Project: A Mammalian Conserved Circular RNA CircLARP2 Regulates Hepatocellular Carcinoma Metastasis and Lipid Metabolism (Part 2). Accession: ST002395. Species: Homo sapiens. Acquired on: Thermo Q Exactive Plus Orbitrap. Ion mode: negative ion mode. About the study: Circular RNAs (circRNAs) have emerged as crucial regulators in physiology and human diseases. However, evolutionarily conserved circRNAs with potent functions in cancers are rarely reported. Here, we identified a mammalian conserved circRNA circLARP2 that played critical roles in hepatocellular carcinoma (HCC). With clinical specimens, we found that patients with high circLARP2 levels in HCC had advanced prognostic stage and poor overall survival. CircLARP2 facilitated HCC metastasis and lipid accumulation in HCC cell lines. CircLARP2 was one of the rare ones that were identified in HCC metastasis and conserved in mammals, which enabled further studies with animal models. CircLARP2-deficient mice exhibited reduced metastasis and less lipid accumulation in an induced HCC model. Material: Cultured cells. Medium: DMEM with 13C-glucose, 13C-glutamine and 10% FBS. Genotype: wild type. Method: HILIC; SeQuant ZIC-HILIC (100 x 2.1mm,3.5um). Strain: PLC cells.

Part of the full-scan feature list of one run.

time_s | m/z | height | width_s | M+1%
340 | 495.351 | 9.7e5 | 3 | 32
340 | 578.219 | 9.3e5 | 3 | 31
340 | 494.347 | 8.8e5 | 3 | -
340 | 617.279 | 6.9e5 | 3 | 41
340 | 682.256 | 5.2e5 | 3 | 35
340 | 685.266 | 4.6e5 | 3 | 37
340 | 486.320 | 4.1e5 | 3 | -
340 | 487.324 | 3.2e5 | 3 | -
340 | 750.244 | 2.9e5 | 3 | 43
340 | 753.254 | 2.6e5 | 3 | 23
340 | 632.227 | 2.3e5 | 3 | 49
340 | 561.331 | 2.2e5 | 3 | -
340 | 558.321 | 1.9e5 | 3 | -
340 | 818.232 | 1.9e5 | 4 | -
340 | 563.338 | 1.7e5 | 3 | -
340 | 562.335 | 1.5e5 | 2 | -
342 | 216.853 | 3.2e5 | 32 | -
342 | 299.919 | 2.0e5 | 17 | -
342 | 201.859 | 3.0e5 | 15 | -
342 | 378.918 | 2.4e5 | 10 | -
342 | 250.145 | 2.0e5 | 5 | -
342 | 340.859 | 1.6e5 | 15 | -
343 | 398.886 | 8.7e5 | 14 | -
343 | 442.894 | 4.3e5 | 11 | -
343 | 242.943 | 3.6e5 | 16 | -
343 | 317.951 | 2.9e5 | 11 | -
343 | 158.978 | 2.3e5 | 17 | -
343 | 148.939 | 2.2e5 | 17 | -
343 | 598.853 | 1.5e5 | 9 | -
343 | 260.916 | 8.8e5 | 22 | 7
343 | 532.866 | 6.0e5 | 9 | 12
343 | 600.854 | 5.5e5 | 9 | 14
343 | 386.862 | 4.4e5 | 10 | -
343 | 510.882 | 3.9e5 | 10 | -
343 | 668.841 | 3.2e5 | 10 | -
343 | 388.858 | 2.9e5 | 9 | -
343 | 646.857 | 2.2e5 | 9 | -
343 | 320.871 | 2.0e5 | 10 | -
343 | 189.932 | 1.6e5 | 27 | -
344 | 588.898 | 9.5e5 | 10 | -
344 | 306.919 | 8.8e5 | 14 | 7
344 | 466.873 | 3.1e5 | 13 | -
344 | 129.976 | 2.9e5 | 14 | -
344 | 182.900 | 2.1e5 | 11 | -
344 | 501.268 | 8.7e5 | 2 | 40
344 | 578.870 | 3.5e5 | 5 | -
344 | 554.346 | 3.4e5 | 5 | 31
344 | 136.894 | 3.1e5 | 17 | -
344 | 318.875 | 3.1e5 | 10 | -
344 | 464.878 | 8.1e5 | 14 | -
344 | 134.894 | 7.9e5 | 11 | -
344 | 117.919 | 3.8e5 | 21 | -
344 | 602.849 | 1.8e5 | 9 | -
344 | 557.356 | 4.0e5 | 4 | 27
344 | 530.270 | 2.1e5 | 3 | 43
344 | 310.931 | 1.9e5 | 14 | -
344 | 397.894 | 1.8e5 | 5 | -
344 | 118.900 | 1.7e5 | 2 | -
345 | 131.944 | 8.8e5 | 24 | -
345 | 297.243 | 6.7e5 | 3 | 19
345 | 464.314 | 6.2e5 | 3 | 25
345 | 535.373 | 2.7e5 | 2 | 43
345 | 541.393 | 2.1e5 | 2 | -
345 | 595.334 | 1.9e5 | 3 | 26
346 | 660.311 | 5.5e5 | 3 | 31
346 | 728.299 | 2.8e5 | 3 | 35
346 | 539.386 | 2.9e5 | 3 | -
346 | 610.282 | 2.0e5 | 3 | 43
346 | 796.286 | 1.7e5 | 3 | 44
346 | 514.307 | 3.2e5 | 3 | -
346 | 537.379 | 3.1e5 | 3 | 35
346 | 678.270 | 1.5e5 | 2 | -
347 | 327.180 | 3.0e5 | 14 | -
347 | 466.294 | 2.5e5 | 4 | -
347 | 410.860 | 2.4e5 | 14 | -
347 | 724.873 | 2.4e5 | 9 | -
347 | 736.829 | 1.8e5 | 10 | -
347 | 498.913 | 1.7e5 | 16 | -
347 | 674.843 | 1.7e5 | 5 | -
347 | 223.841 | 3.6e5 | 15 | -
347 | 414.850 | 2.7e5 | 15 | -
347 | 478.330 | 1.9e5 | 2 | -
348 | 144.923 | 7.3e5 | 19 | -
348 | 119.907 | 1.9e5 | 13 | -
348 | 296.890 | 1.6e5 | 6 | -
348 | 216.934 | 1.5e5 | 14 | -
348 | 368.280 | 3.7e5 | 2 | 38
348 | 188.903 | 3.6e5 | 16 | -
348 | 462.878 | 2.5e5 | 11 | -
348 | 198.864 | 1.8e5 | 14 | -
348 | 230.869 | 1.6e5 | 7 | -
348 | 454.850 | 1.6e5 | 9 | -
348 | 183.856 | 1.5e5 | 5 | -
349 | 550.825 | 1.8e5 | 9 | -
349 | 402.894 | 7.3e5 | 14 | -
349 | 470.881 | 5.0e5 | 14 | 19
349 | 656.885 | 4.5e5 | 9 | 13
349 | 478.847 | 1.7e5 | 4 | -
349 | 425.110 | 1.5e5 | 10 | -
349 | 312.909 | 1.0e6 | 15 | 25
349 | 194.924 | 7.9e5 | 23 | -
349 | 266.919 | 5.8e5 | 15 | -
349 | 270.862 | 4.1e5 | 16 | 28
349 | 184.916 | 3.3e5 | 22 | -
349 | 430.925 | 3.1e5 | 12 | -
349 | 606.857 | 2.6e5 | 6 | -
349 | 294.182 | 2.5e5 | 11 | -
349 | 392.865 | 2.5e5 | 10 | -
349 | 170.944 | 2.4e5 | 15 | -
349 | 340.940 | 1.9e5 | 14 | -
349 | 376.903 | 1.8e5 | 9 | -
349 | 282.883 | 1.7e5 | 14 | -
349 | 220.846 | 1.6e5 | 5 | -
349 | 530.865 | 1.5e5 | 14 | -
349 | 566.900 | 1.5e5 | 7 | -
349 | 334.906 | 8.9e5 | 14 | -
349 | 393.172 | 8.3e5 | 16 | 29
349 | 482.837 | 3.3e5 | 14 | 24
349 | 240.929 | 3.1e5 | 11 | -
349 | 215.921 | 2.6e5 | 14 | 14
349 | 324.877 | 2.4e5 | 10 | -
349 | 529.146 | 2.0e5 | 10 | -
349 | 384.862 | 1.8e5 | 9 | -
349 | 158.892 | 1.7e5 | 17 | -
349 | 185.911 | 1.6e5 | 15 | -
349 | 460.853 | 1.5e5 | 11 | -
350 | 238.932 | 8.3e5 | 15 | -
350 | 374.906 | 4.8e5 | 10 | -
350 | 538.869 | 3.8e5 | 14 | 24
350 | 461.159 | 2.8e5 | 15 | -
350 | 361.166 | 2.4e5 | 10 | -
350 | 477.310 | 1.5e5 | 2 | -
350 | 312.254 | 3.8e5 | 2 | 20
350 | 322.288 | 1.8e5 | 2 | -
350 | 324.295 | 1.6e5 | 2 | -
351 | 618.339 | 2.4e5 | 3 | 39
351 | 339.167 | 1.9e5 | 2 | -
351 | 344.280 | 3.6e5 | 2 | 33
351 | 337.160 | 2.8e5 | 2 | -
351 | 516.309 | 1.6e5 | 2 | -
351 | 455.347 | 6.3e5 | 3 | -
351 | 517.314 | 4.1e5 | 2 | 53
351 | 519.320 | 4.1e5 | 3 | 29
351 | 575.268 | 4.0e5 | 3 | 26
351 | 553.361 | 3.9e5 | 3 | 30
351 | 708.233 | 3.3e5 | 3 | 28
351 | 515.307 | 2.9e5 | 3 | -
351 | 356.129 | 2.8e5 | 2 | 22
351 | 587.308 | 2.1e5 | 2 | 19
351 | 643.256 | 2.0e5 | 3 | -
351 | 335.154 | 1.7e5 | 2 | -
351 | 549.252 | 1.6e5 | 3 | -
351 | 513.301 | 1.6e5 | 2 | -
351 | 776.221 | 1.5e5 | 3 | 39
352 | 446.317 | 9.6e5 | 2 | -
352 | 640.246 | 6.9e5 | 3 | -
352 | 521.328 | 3.9e5 | 2 | -
352 | 443.199 | 3.7e5 | 2 | 29
352 | 494.242 | 3.6e5 | 3 | -
352 | 590.217 | 3.2e5 | 3 | 29
352 | 658.204 | 1.6e5 | 3 | 30
352 | 366.163 | 1.6e5 | 2 | -
352 | 562.229 | 1.9e5 | 3 | -
352 | 445.313 | 1.1e6 | 2 | -
352 | 444.310 | 5.1e5 | 2 | -
352 | 443.307 | 4.8e5 | 3 | -
352 | 539.219 | 3.8e5 | 3 | 30
352 | 551.258 | 1.7e5 | 2 | -
352 | 427.158 | 2.9e5 | 2 | -
352 | 442.303 | 2.7e5 | 3 | -
352 | 569.396 | 1.8e5 | 3 | -
352 | 641.249 | 1.8e5 | 3 | -
352 | 456.161 | 1.6e5 | 2 | -
352 | 481.381 | 1.5e5 | 3 | -
353 | 536.385 | 7.1e5 | 2 | -
353 | 554.346 | 6.4e5 | 2 | 29
353 | 535.381 | 6.3e5 | 2 | -
353 | 557.356 | 6.2e5 | 3 | 28
353 | 597.349 | 4.9e5 | 3 | 30
353 | 594.339 | 4.9e5 | 3 | 38
353 | 545.415 | 4.7e5 | 3 | -
353 | 463.208 | 4.5e5 | 2 | 25
353 | 534.378 | 3.4e5 | 2 | -
353 | 609.389 | 3.4e5 | 3 | -
353 | 607.383 | 3.4e5 | 2 | 56
353 | 466.330 | 3.0e5 | 2 | 25
353 | 662.327 | 2.7e5 | 2 | 33
353 | 533.375 | 2.6e5 | 2 | -
353 | 565.383 | 2.5e5 | 2 | -
353 | 469.340 | 2.4e5 | 3 | -
353 | 611.396 | 2.3e5 | 2 | -
353 | 665.337 | 2.3e5 | 3 | 41
353 | 531.195 | 2.2e5 | 2 | -
353 | 567.390 | 2.2e5 | 3 | 53
353 | 559.363 | 2.0e5 | 2 | 47
353 | 625.342 | 1.8e5 | 3 | -
353 | 622.333 | 1.7e5 | 2 | 45
353 | 606.379 | 1.6e5 | 2 | -
353 | 605.376 | 2.0e5 | 3 | -
354 | 283.268 | 2.0e5 | 3 | -
354 | 339.215 | 4.3e5 | 3 | 24
354 | 285.275 | 1.6e5 | 3 | -
354 | 281.261 | 2.7e5 | 2 | -
355 | 384.862 | 1.5e5 | 5 | -
355 | 532.866 | 4.4e5 | 4 | -
355 | 656.885 | 3.8e5 | 4 | 14
355 | 538.869 | 3.3e5 | 4 | -
355 | 724.873 | 2.5e5 | 4 | -
355 | 606.857 | 2.0e5 | 4 | -
355 | 646.858 | 1.6e5 | 4 | -
355 | 550.825 | 1.6e5 | 4 | -
356 | 588.898 | 8.1e5 | 4 | -
356 | 223.841 | 3.0e5 | 5 | -
356 | 668.842 | 2.4e5 | 4 | -
356 | 158.978 | 2.1e5 | 4 | -
356 | 736.829 | 1.8e5 | 3 | -
356 | 598.853 | 1.5e5 | 5 | -
356 | 431.236 | 7.3e5 | 2 | 30
356 | 482.837 | 3.1e5 | 4 | -
356 | 534.861 | 2.1e5 | 4 | -
356 | 600.854 | 3.5e5 | 4 | 16
357 | 535.303 | 1.6e5 | 3 | -
357 | 531.290 | 3.8e5 | 3 | 41
357 | 583.372 | 2.3e5 | 2 | -
357 | 562.224 | 4.4e5 | 3 | 38
357 | 367.264 | 3.9e5 | 2 | 29
357 | 666.262 | 3.0e5 | 4 | -
357 | 477.349 | 2.3e5 | 3 | 29
357 | 902.608 | 1.7e5 | 5 | -
357 | 734.250 | 1.6e5 | 4 | 39
358 | 598.274 | 5.9e5 | 3 | 31
358 | 601.284 | 2.4e5 | 3 | 27
358 | 580.362 | 1.7e5 | 3 | 50
358 | 479.356 | 1.7e5 | 3 | -
358 | 533.297 | 6.5e5 | 4 | 24
358 | 469.304 | 6.1e5 | 2 | 37
358 | 557.384 | 6.0e5 | 3 | 28
358 | 885.551 | 3.3e5 | 35 | -
358 | 620.355 | 3.2e5 | 3 | 39
358 | 338.270 | 3.2e5 | 2 | 17
358 | 509.327 | 2.9e5 | 2 | -
358 | 479.337 | 2.1e5 | 2 | 44
358 | 550.352 | 1.9e5 | 3 | -
358 | 475.342 | 1.9e5 | 3 | -
358 | 565.234 | 1.8e5 | 4 | -
358 | 585.379 | 1.7e5 | 3 | -
358 | 520.257 | 1.7e5 | 3 | -
358 | 478.334 | 1.6e5 | 2 | -
358 | 365.183 | 1.6e5 | 2 | -
358 | 412.253 | 1.5e5 | 8 | -
358 | 691.352 | 1.5e5 | 3 | -
358 | 897.591 | 1.5e5 | 6 | -
358 | 534.282 | 1.5e5 | 3 | -
358 | 623.365 | 2.7e5 | 3 | 32
359 | 253.217 | 6.7e5 | 2 | 19
359 | 438.299 | 5.5e5 | 2 | 17
359 | 441.309 | 3.9e5 | 3 | 34
359 | 401.148 | 3.4e5 | 3 | 28
359 | 453.350 | 3.4e5 | 3 | -
359 | 321.204 | 2.3e5 | 2 | -
359 | 567.418 | 1.9e5 | 3 | -
359 | 398.140 | 1.9e5 | 2 | -
359 | 469.135 | 1.8e5 | 3 | -
359 | 369.137 | 1.8e5 | 2 | -
359 | 537.123 | 1.7e5 | 3 | -
359 | 363.176 | 1.6e5 | 2 | -
359 | 382.145 | 4.0e5 | 3 | -
359 | 451.343 | 3.2e5 | 2 | -
359 | 452.346 | 1.7e5 | 2 | -
359 | 448.333 | 1.6e5 | 2 | -
359 | 399.148 | 1.6e5 | 3 | -
359 | 148.061 | 7.3e5 | 106 | -
359 | 455.356 | 1.9e5 | 3 | -
359 | 605.111 | 1.9e5 | 4 | 30
359 | 390.314 | 1.9e5 | 2 | -
360 | 370.296 | 6.2e5 | 2 | 23
360 | 118.927 | 3.8e5 | 25 | -
360 | 388.307 | 2.0e5 | 2 | -
360 | 416.302 | 1.7e5 | 2 | -
360 | 378.276 | 1.5e5 | 3 | -
360 | 646.857 | 1.6e5 | 3 | -
360 | 668.842 | 2.3e5 | 2 | -
360 | 724.873 | 2.2e5 | 2 | -
361 | 537.368 | 7.0e5 | 3 | -
361 | 538.351 | 2.3e5 | 4 | -
361 | 538.371 | 2.1e5 | 3 | -
361 | 899.598 | 1.9e5 | 9 | -
362 | 864.560 | 1.7e5 | 5 | 39
362 | 297.243 | 6.2e5 | 4 | 17
362 | 519.151 | 4.4e5 | 3 | 29
362 | 655.127 | 3.2e5 | 3 | 35
362 | 723.114 | 1.9e5 | 3 | -
362 | 457.166 | 1.6e5 | 2 | -
362 | 429.179 | 1.6e5 | 2 | -
362 | 585.139 | 1.5e5 | 3 | 38
362 | 507.195 | 1.1e6 | 2 | 21
362 | 451.164 | 7.8e5 | 3 | 24
362 | 432.161 | 5.9e5 | 2 | 29
362 | 575.183 | 5.3e5 | 3 | 31
362 | 419.153 | 5.2e5 | 2 | 35
362 | 199.851 | 5.0e5 | 11 | -
362 | 449.163 | 4.5e5 | 2 | 23
362 | 587.139 | 4.1e5 | 3 | 27
362 | 643.170 | 3.9e5 | 3 | 34
362 | 448.155 | 3.7e5 | 2 | -
362 | 517.151 | 2.5e5 | 3 | 24
362 | 422.132 | 2.2e5 | 2 | -
362 | 697.442 | 2.0e5 | 1 | -
362 | 629.455 | 2.0e5 | 2 | -
362 | 779.145 | 2.0e5 | 3 | -
362 | 497.166 | 1.8e5 | 2 | -
363 | 525.153 | 1.9e5 | 2 | -
363 | 419.301 | 6.4e5 | 2 | 27
363 | 492.309 | 1.6e5 | 2 | -
363 | 711.158 | 3.0e5 | 3 | -
364 | 464.315 | 1.9e5 | 4 | -
364 | 508.341 | 4.7e5 | 3 | 31
364 | 299.259 | 1.8e5 | 2 | -
364 | 412.192 | 3.2e5 | 2 | -
365 | 735.442 | 3.7e5 | 2 | 44
365 | 353.143 | 2.9e5 | 3 | -
365 | 429.195 | 6.0e5 | 2 | 32
365 | 375.275 | 2.4e5 | 2 | -
365 | 134.895 | 1.0e6 | 2 | -
365 | 365.246 | 3.9e5 | 3 | 21
365 | 136.892 | 3.2e5 | 2 | -
365 | 584.416 | 2.1e5 | 2 | -
365 | 118.900 | 1.6e5 | 2 | -
365 | 445.190 | 1.6e5 | 2 | -
365 | 666.841 | 1.6e5 | 6 | -
366 | 330.899 | 7.9e5 | 8 | 8
366 | 532.866 | 5.5e5 | 7 | 12
366 | 118.927 | 3.4e5 | 37 | -
366 | 453.926 | 1.9e5 | 8 | -
366 | 378.918 | 1.9e5 | 7 | -
366 | 571.372 | 5.1e5 | 2 | 34
366 | 724.873 | 3.5e5 | 7 | -
366 | 668.842 | 3.4e5 | 7 | -
366 | 585.419 | 2.9e5 | 2 | 28
366 | 581.406 | 2.7e5 | 2 | -
366 | 582.409 | 2.7e5 | 2 | -
366 | 583.412 | 2.6e5 | 3 | -
366 | 573.379 | 2.6e5 | 3 | -
366 | 636.350 | 2.4e5 | 2 | 34
366 | 598.853 | 2.0e5 | 7 | -
366 | 587.426 | 2.0e5 | 2 | -
366 | 580.402 | 1.9e5 | 3 | -
366 | 102.949 | 3.1e5 | 63 | -
367 | 600.854 | 4.7e5 | 7 | -
367 | 129.936 | 3.6e5 | 8 | -
367 | 602.849 | 1.8e5 | 6 | -
367 | 792.861 | 1.8e5 | 6 | -
367 | 454.850 | 1.5e5 | 7 | -
367 | 326.903 | 8.2e5 | 14 | -
367 | 656.886 | 5.8e5 | 7 | 16
367 | 342.873 | 3.8e5 | 9 | 13
367 | 466.873 | 3.3e5 | 7 | -
367 | 462.878 | 3.2e5 | 8 | -
367 | 318.875 | 2.6e5 | 8 | -
367 | 534.861 | 2.2e5 | 7 | -
367 | 530.866 | 2.2e5 | 7 | -
367 | 736.829 | 2.1e5 | 6 | -
367 | 324.878 | 2.1e5 | 6 | -
367 | 478.847 | 1.6e5 | 7 | -
367 | 398.886 | 8.1e5 | 8 | -
367 | 129.976 | 3.5e5 | 11 | -
367 | 578.870 | 3.4e5 | 7 | -
367 | 646.857 | 2.3e5 | 7 | -
367 | 414.850 | 2.3e5 | 8 | -
367 | 294.950 | 2.2e5 | 13 | -
367 | 714.845 | 2.0e5 | 6 | -
367 | 460.853 | 1.5e5 | 5 | -
367 | 102.957 | 5.3e5 | 17 | -
367 | 386.862 | 4.0e5 | 7 | -
367 | 296.890 | 1.5e5 | 13 | -
368 | 238.932 | 9.9e5 | 18 | -
368 | 482.837 | 3.0e5 | 8 | 20
368 | 606.857 | 2.9e5 | 7 | -
368 | 180.899 | 2.6e5 | 8 | -
368 | 376.903 | 1.9e5 | 8 | -
368 | 353.927 | 1.7e5 | 5 | -
368 | 285.878 | 3.2e5 | 5 | -
368 | 392.865 | 2.4e5 | 5 | -
368 | 384.862 | 2.0e5 | 7 | -
368 | 450.299 | 5.6e5 | 3 | 25
368 | 470.881 | 5.4e5 | 6 | -
368 | 538.869 | 4.5e5 | 4 | 19
368 | 388.858 | 2.7e5 | 7 | -
368 | 352.828 | 2.3e5 | 8 | -
368 | 498.913 | 2.1e5 | 8 | -
368 | 136.910 | 1.5e5 | 15 | -
368 | 566.901 | 1.7e5 | 6 | -
368 | 550.825 | 1.7e5 | 5 | -
369 | 199.851 | 5.1e5 | 4 | -
369 | 313.909 | 2.4e5 | 6 | -
369 | 674.843 | 1.8e5 | 4 | -
369 | 453.309 | 2.0e5 | 3 | -
370 | 538.352 | 2.6e5 | 2 | 22
370 | 201.859 | 2.9e5 | 5 | -
370 | 629.126 | 1.5e5 | 3 | -
